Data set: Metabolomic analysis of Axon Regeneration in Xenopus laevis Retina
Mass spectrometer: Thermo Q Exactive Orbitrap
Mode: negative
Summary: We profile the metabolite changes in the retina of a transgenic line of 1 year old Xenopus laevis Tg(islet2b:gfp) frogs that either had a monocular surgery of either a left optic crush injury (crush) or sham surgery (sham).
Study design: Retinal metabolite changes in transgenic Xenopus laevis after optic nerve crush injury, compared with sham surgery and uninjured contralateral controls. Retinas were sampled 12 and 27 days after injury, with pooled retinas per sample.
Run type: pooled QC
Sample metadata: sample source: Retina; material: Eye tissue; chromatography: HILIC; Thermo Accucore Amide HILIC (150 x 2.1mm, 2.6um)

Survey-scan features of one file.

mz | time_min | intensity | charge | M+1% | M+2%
139.0009 | 1.91 | 8.3e4 | - | - | -
142.8956 | 1.91 | 5.1e4 | - | - | -
137.0081 | 1.91 | 5.1e4 | - | - | -
146.9376 | 1.91 | 4.8e4 | - | - | -
128.9585 | 1.91 | 4.4e4 | - | - | -
105.9592 | 1.91 | 3.2e4 | - | - | -
172.8670 | 1.91 | 2.7e4 | - | - | -
182.8960 | 1.91 | 2.4e4 | - | - | -
314.7289 | 1.91 | 2.3e4 | - | - | -
145.9407 | 1.91 | 2.2e4 | - | - | -
201.8209 | 1.91 | 1.8e4 | - | - | -
252.9161 | 1.91 | 6.8e3 | - | - | -
789.4497 | 1.91 | 6.0e3 | - | - | -
159.9786 | 1.91 | 5.8e3 | - | - | -
87.7169 | 1.91 | 5.7e3 | - | - | -
200.8711 | 1.91 | 5.2e3 | - | - | -
87.7179 | 1.91 | 4.7e3 | - | - | -
107.9926 | 1.93 | 8.4e4 | - | - | -
172.0830 | 1.96 | 2.0e4 | - | - | -
203.8184 | 1.98 | 7.8e3 | - | - | -
193.9000 | 1.98 | 6.2e3 | - | - | -
82.9706 | 2.02 | 1.0e5 | - | - | -
142.8956 | 2.02 | 3.7e4 | - | - | -
310.7333 | 2.02 | 2.1e4 | - | - | -
316.7264 | 2.02 | 1.2e4 | - | - | -
159.8685 | 2.03 | 1.1e5 | - | - | -
191.8544 | 2.03 | 8.6e4 | - | - | -
224.7623 | 2.03 | 6.9e4 | - | - | -
114.0162 | 2.03 | 4.8e4 | - | - | -
146.9376 | 2.03 | 4.2e4 | - | - | -
105.9592 | 2.03 | 4.0e4 | - | - | -
156.0558 | 2.03 | 2.9e4 | - | - | -
294.9821 | 2.03 | 2.1e4 | - | - | -
192.9282 | 2.03 | 2.0e4 | - | - | -
224.9083 | 2.03 | 1.9e4 | - | - | -
119.9458 | 2.03 | 1.8e4 | - | - | -
112.9979 | 2.03 | 1.8e4 | - | - | -
188.8939 | 2.03 | 1.2e4 | - | - | -
186.8634 | 2.03 | 1.2e4 | - | - | -
182.9877 | 2.03 | 1.2e4 | - | - | -
173.0935 | 2.03 | 1.1e4 | - | - | -
318.0870 | 2.03 | 1.0e4 | - | - | -
236.0956 | 2.03 | 9.7e3 | - | - | -
122.8928 | 2.03 | 8.3e3 | - | - | -
139.0059 | 2.03 | 8.2e3 | - | - | -
278.7113 | 2.03 | 7.9e3 | - | - | -
296.9814 | 2.03 | 6.7e3 | - | - | -
231.8289 | 2.03 | 6.7e3 | - | - | -
285.9955 | 2.03 | 5.8e3 | - | - | -
484.2635 | 2.03 | 5.1e3 | - | - | -
308.9815 | 2.03 | 4.9e3 | - | - | -
160.9943 | 2.03 | 4.7e3 | - | - | -
233.9304 | 2.03 | 4.6e3 | - | - | -
68.9944 | 2.05 | 8.1e4 | - | - | -
135.9699 | 2.05 | 3.5e4 | - | - | -
138.0045 | 2.05 | 2.7e4 | - | - | -
112.9823 | 2.05 | 2.4e4 | - | - | -
182.8959 | 2.05 | 1.7e4 | - | - | -
210.8835 | 2.05 | 1.6e4 | - | - | -
177.8647 | 2.05 | 1.1e4 | - | - | -
276.7136 | 2.05 | 6.6e3 | - | - | -
179.8616 | 2.05 | 6.3e3 | - | - | -
235.9984 | 2.05 | 5.8e3 | - | - | -
223.9115 | 2.05 | 4.8e3 | - | - | -
123.9009 | 2.07 | 9.3e4 | - | - | -
189.9308 | 2.07 | 8.1e4 | - | - | -
82.9706 | 2.07 | 7.7e4 | - | - | -
129.9747 | 2.07 | 7.2e4 | - | - | -
158.9776 | 2.07 | 5.6e4 | - | - | -
180.9723 | 2.07 | 5.3e4 | - | - | -
146.9649 | 2.07 | 5.1e4 | - | - | -
135.0036 | 2.07 | 4.0e4 | - | - | -
170.8699 | 2.07 | 3.9e4 | - | - | -
207.9181 | 2.07 | 3.7e4 | - | - | -
159.8777 | 2.07 | 3.5e4 | - | - | -
128.9584 | 2.07 | 3.2e4 | - | - | -
248.9602 | 2.07 | 3.2e4 | - | - | -
224.8032 | 2.07 | 2.5e4 | - | - | -
144.8925 | 2.07 | 2.0e4 | - | - | -
136.9087 | 2.07 | 1.9e4 | - | - | -
316.9478 | 2.07 | 1.6e4 | - | - | -
166.8323 | 2.07 | 1.5e4 | - | - | -
124.9538 | 2.07 | 1.2e4 | - | - | -
181.8990 | 2.07 | 1.1e4 | - | - | -
100.9037 | 2.07 | 9.8e3 | - | - | -
169.8732 | 2.07 | 9.4e3 | - | - | -
356.6807 | 2.07 | 9.3e3 | - | - | -
339.1998 | 2.07 | 8.3e3 | - | - | -
257.9189 | 2.07 | 7.9e3 | - | - | -
235.0896 | 2.07 | 6.6e3 | - | - | -
240.8550 | 2.07 | 5.6e3 | - | - | -
132.8635 | 2.07 | 5.5e3 | - | - | -
245.9471 | 2.07 | 5.5e3 | - | - | -
87.7138 | 2.07 | 4.6e3 | - | - | -
187.8935 | 2.09 | 7.0e3 | - | - | -
194.8550 | 2.09 | 5.1e3 | - | - | -
138.0045 | 2.12 | 1.9e4 | - | - | -
80.9155 | 2.12 | 1.8e4 | - | - | -
303.9134 | 2.12 | 5.3e3 | - | - | -
197.9224 | 2.12 | 4.9e3 | - | - | -
